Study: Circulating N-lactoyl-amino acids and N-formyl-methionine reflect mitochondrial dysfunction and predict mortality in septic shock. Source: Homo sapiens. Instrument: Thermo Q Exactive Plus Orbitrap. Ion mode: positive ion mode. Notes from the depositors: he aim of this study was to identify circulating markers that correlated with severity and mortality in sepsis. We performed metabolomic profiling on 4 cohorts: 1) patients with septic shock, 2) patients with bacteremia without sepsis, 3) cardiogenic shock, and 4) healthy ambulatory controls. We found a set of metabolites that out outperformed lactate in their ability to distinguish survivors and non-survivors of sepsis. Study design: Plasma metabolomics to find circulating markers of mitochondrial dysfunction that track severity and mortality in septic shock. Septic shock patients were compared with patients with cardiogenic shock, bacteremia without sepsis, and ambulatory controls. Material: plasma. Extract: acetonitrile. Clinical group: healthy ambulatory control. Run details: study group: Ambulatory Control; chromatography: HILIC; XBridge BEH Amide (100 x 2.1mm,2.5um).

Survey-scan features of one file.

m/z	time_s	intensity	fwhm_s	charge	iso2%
141.114	478	6.1e4	13	-	-
211.117	478	5.9e4	11	-	-
158.092	479	5.8e5	5	-	-
318.060	479	3.7e4	78	-	-
487.950	479	2.8e4	27	-	-
233.098	479	2.8e4	6	-	-
112.087	480	2.5e5	4	-	-
114.066	480	2.1e5	7	-	-
130.086	480	1.8e5	78	-	-
136.062	480	1.1e5	84	-	-
73.063	480	5.6e4	4	-	-
437.016	480	3.3e4	23	-	-
219.083	482	8.0e5	11	1	-
205.155	482	6.4e5	12	1	-
70.065	482	6.2e5	6	-	-
114.091	482	4.8e5	108	-	-
118.123	482	3.8e5	85	-	-
75.055	482	3.7e5	81	-	-
177.061	482	2.5e5	22	-	-
85.076	482	1.8e5	6	-	-
129.113	482	1.5e5	5	-	-
157.108	482	1.5e5	6	-	-
179.090	482	1.3e5	11	-	-
241.065	482	9.6e4	6	-	-
217.053	482	5.9e4	9	-	-
175.153	482	5.4e4	16	-	-
259.076	482	5.4e4	6	-	-
132.077	482	5.1e4	19	-	-
301.086	482	5.0e4	7	-	-
116.082	482	4.8e4	6	-	-
198.098	482	3.0e4	16	-	-
355.012	482	2.9e4	55	-	-
87.046	482	2.8e4	23	-	-
195.121	482	2.7e4	9	-	-
88.076	483	6.2e5	85	-	-
112.087	483	5.6e5	11	1	-
145.108	483	4.6e5	12	1	-
213.075	483	2.9e5	15	-	-
117.074	483	2.9e5	4	-	-
74.096	483	2.5e5	10	1	-
371.212	483	2.3e5	10	-	-
287.244	483	2.0e5	130	1	-
148.108	483	1.5e5	10	-	-
235.057	483	1.4e5	9	-	-
175.144	483	1.4e5	14	-	-
295.078	483	1.2e5	11	-	-
174.088	483	1.2e5	14	-	-
175.136	483	1.0e5	16	-	-
393.194	483	7.5e4	9	-	-
73.063	483	6.8e4	5	-	-
325.047	483	5.8e4	7	-	-
175.079	483	5.4e4	14	-	-
143.093	483	5.3e4	7	-	-
175.095	483	5.2e4	5	-	-
297.020	483	4.8e4	16	-	-
128.095	483	4.7e4	14	-	-
131.094	483	4.6e4	7	-	-
415.176	483	4.4e4	6	-	-
542.102	483	4.2e4	6	-	-
180.074	483	4.2e4	7	-	-
520.121	483	4.0e4	15	-	-
257.039	483	3.8e4	7	-	-
142.061	483	3.7e4	465	-	-
373.154	483	3.2e4	7	-	-
175.132	484	1.4e5	19	-	-
173.103	484	1.0e5	14	-	-
98.060	484	8.9e4	16	-	-
87.079	484	6.1e4	16	-	-
253.096	484	5.4e4	15	-	-
491.169	484	4.8e4	12	-	-
489.191	484	3.8e4	14	-	-
351.172	484	3.7e4	7	-	-
333.033	484	3.5e4	14	-	-
511.173	484	3.3e4	12	-	-
513.151	484	3.1e4	10	-	-
349.230	485	7.9e5	11	1	-
175.129	485	3.3e5	19	-	-
131.129	485	5.8e4	15	-	-
144.126	485	3.8e4	6	-	-
125.082	485	3.5e4	14	-	-
116.066	485	3.4e4	6	-	-
389.128	485	3.4e4	6	-	-
103.087	485	3.1e4	27	-	-
119.126	485	3.0e4	338	-	-
100.076	487	4.7e5	16	-	-
246.181	487	4.3e5	7	1	-
85.076	487	2.5e5	5	-	-
157.108	487	1.6e5	14	-	-
275.038	487	6.2e4	29	-	-
99.092	488	6.9e5	5	-	-
191.139	488	6.5e5	12	1	-
80.049	488	4.5e5	7	-	-
146.092	488	2.2e5	11	-	-
114.055	488	1.5e5	36	-	-
365.188	488	1.1e5	9	-	-
114.103	488	9.0e4	19	-	-
252.134	488	7.6e4	10	-	-
130.081	488	7.5e4	7	-	-
485.144	488	7.1e4	19	-	-
132.091	488	6.1e4	16	-	-
116.066	488	5.2e4	11	-	-
439.203	488	3.8e4	14	-	-
361.122	488	3.4e4	7	-	-
172.152	488	2.7e4	43	-	-
128.071	489	7.5e5	19	-	-
70.065	489	6.6e5	15	1	-
98.096	489	4.0e5	11	1	-
289.053	489	2.2e5	19	-	-
147.119	489	1.7e5	14	-	-
116.107	489	1.6e5	15	-	-
117.102	489	1.6e5	15	-	-
113.107	489	1.5e5	11	-	-
142.086	489	7.7e4	12	-	-
161.135	489	6.2e4	7	-	-
116.075	489	5.6e4	5	-	-
131.094	489	5.5e4	6	-	-
387.170	489	5.2e4	12	-	-
133.102	489	5.0e4	46	-	-
143.118	489	4.5e4	21	-	-
154.061	489	4.3e4	125	-	-
111.092	489	4.2e4	36	-	-
161.092	489	3.2e4	16	-	-
457.141	489	3.1e4	14	-	-
150.027	489	2.9e4	67	-	-
116.082	489	2.8e4	212	-	-
140.082	489	2.7e4	74	-	-
175.086	490	9.9e4	12	-	-
74.024	490	9.3e4	17	-	-
112.076	490	8.7e4	20	-	-
205.092	490	8.2e4	11	-	-
492.114	490	7.9e4	28	-	-
327.008	490	7.2e4	30	-	-
479.123	490	6.9e4	14	-	-
82.065	490	5.7e4	17	-	-
337.182	490	4.5e4	12	-	-
319.161	490	4.1e4	30	-	-
101.079	490	3.3e4	25	-	-
399.156	490	2.7e4	16	-	-
129.102	492	6.6e5	16	1	-
88.076	492	5.3e5	4	-	-
359.164	492	3.0e5	11	1	-
114.066	492	2.0e5	9	-	-
207.051	492	1.9e5	16	-	-
183.110	492	1.8e5	12	-	-
85.065	492	1.7e5	16	-	-
101.107	492	1.0e5	14	-	-
345.148	492	9.9e4	16	-	-
477.150	492	8.4e4	17	-	-
177.126	492	8.3e4	9	-	-
536.078	492	7.4e4	19	-	-
375.138	492	6.3e4	10	-	-
122.096	492	4.5e4	71	-	-
139.050	492	4.1e4	230	-	-
507.126	492	3.6e4	19	-	-
185.092	492	3.4e4	24	-	-
515.100	492	3.4e4	20	-	-
193.035	492	3.1e4	14	-	-
279.203	492	2.9e4	15	-	-
373.179	492	2.7e4	7	-	-
311.035	493	1.8e5	20	-	-
97.076	493	1.1e5	39	-	-
527.251	493	8.4e4	10	-	-
134.094	493	6.7e4	30	-	-
463.161	493	5.2e4	21	-	-
499.132	493	4.6e4	15	-	-
315.200	493	4.4e4	10	-	-
387.030	493	3.8e4	21	-	-
144.138	493	3.8e4	11	-	-
638.220	493	3.7e4	11	-	-
190.156	493	3.7e4	7	-	-
247.043	493	2.6e4	23	-	-
175.044	494	1.1e5	14	-	-
293.218	494	7.0e4	11	-	-
171.053	494	4.4e4	18	-	-
94.065	494	3.3e4	20	-	-
117.068	494	3.2e4	29	-	-
127.098	495	8.0e5	11	-	-
99.092	495	5.6e5	11	1	-
357.249	495	1.7e5	9	1	-
185.069	495	1.6e5	16	-	-
260.197	495	1.2e5	7	-	-
273.080	495	1.2e5	24	-	-
98.060	495	1.1e5	94	-	-
297.041	495	4.7e4	25	-	-
409.012	495	4.0e4	19	-	-
430.994	495	4.0e4	21	-	-
147.055	495	2.9e4	7	-	-
155.079	497	2.0e5	31	-	-
144.102	497	1.7e5	19	-	-
179.128	497	1.6e5	11	2	-
255.145	497	2.9e4	6	-	-
231.069	498	8.0e4	23	-	-
333.017	498	3.3e4	24	-	-
88.076	499	6.1e5	15	-	-
134.101	499	3.8e5	29	-	-
514.096	499	9.9e4	28	-	-
367.031	499	3.4e4	14	-	-
142.948	500	4.6e5	9	-	-
147.120	500	7.5e4	24	-	-
133.092	500	4.2e4	29	-	-
